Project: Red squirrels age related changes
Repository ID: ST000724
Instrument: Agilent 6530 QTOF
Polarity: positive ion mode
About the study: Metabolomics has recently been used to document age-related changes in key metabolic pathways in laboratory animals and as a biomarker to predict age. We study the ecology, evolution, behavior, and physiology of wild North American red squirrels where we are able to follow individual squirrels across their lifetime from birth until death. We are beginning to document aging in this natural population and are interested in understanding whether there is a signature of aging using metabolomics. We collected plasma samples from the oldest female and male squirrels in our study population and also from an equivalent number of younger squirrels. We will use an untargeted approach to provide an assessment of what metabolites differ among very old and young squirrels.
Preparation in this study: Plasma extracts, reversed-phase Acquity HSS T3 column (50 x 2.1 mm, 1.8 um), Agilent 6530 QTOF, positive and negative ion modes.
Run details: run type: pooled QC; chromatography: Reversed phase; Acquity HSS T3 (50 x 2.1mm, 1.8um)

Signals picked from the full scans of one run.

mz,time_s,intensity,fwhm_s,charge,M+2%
427.075,41,1.3e4,2,-,-
423.042,41,1.2e4,2,-,-
161.069,41,6.1e3,2,-,-
381.055,41,5.3e3,3,-,-
471.044,41,4.9e3,3,-,-
689.199,41,3.6e3,3,-,-
244.060,41,3.6e3,2,-,-
178.044,41,2.9e3,4,-,-
58.048,41,2.8e3,4,-,-
493.025,41,2.7e3,3,-,-
192.040,42,2.9e3,3,-,-
190.985,43,1.3e4,3,-,-
254.101,43,6.6e3,3,-,-
212.968,43,3.2e3,2,-,-
141.063,43,2.8e3,3,-,-
193.149,43,1.4e4,3,-,-
76.071,43,5.1e3,3,-,-
178.116,43,3.8e3,4,-,-
73.025,43,3.4e3,3,-,-
136.043,43,2.7e3,3,-,-
95.006,44,4.1e3,5,-,-
65.002,44,3.6e3,3,-,-
134.076,44,2.7e3,9,-,-
258.976,44,8.5e3,4,-,-
439.039,44,7.4e3,4,-,-
316.935,44,4.8e3,4,-,-
139.042,44,3.7e3,5,-,-
90.052,44,3.0e3,4,-,-
231.138,44,2.9e3,5,-,-
129.014,45,1.5e4,4,-,-
472.985,45,8.8e3,3,1,-
665.015,45,7.9e3,3,-,-
258.108,45,6.8e3,3,-,-
230.987,45,6.7e3,4,-,-
139.000,45,6.6e3,3,-,-
417.056,45,6.6e3,5,1,-
157.010,45,6.2e3,7,-,-
235.161,45,6.0e3,4,-,-
686.996,45,5.9e3,3,1,-
147.024,45,5.8e3,5,-,-
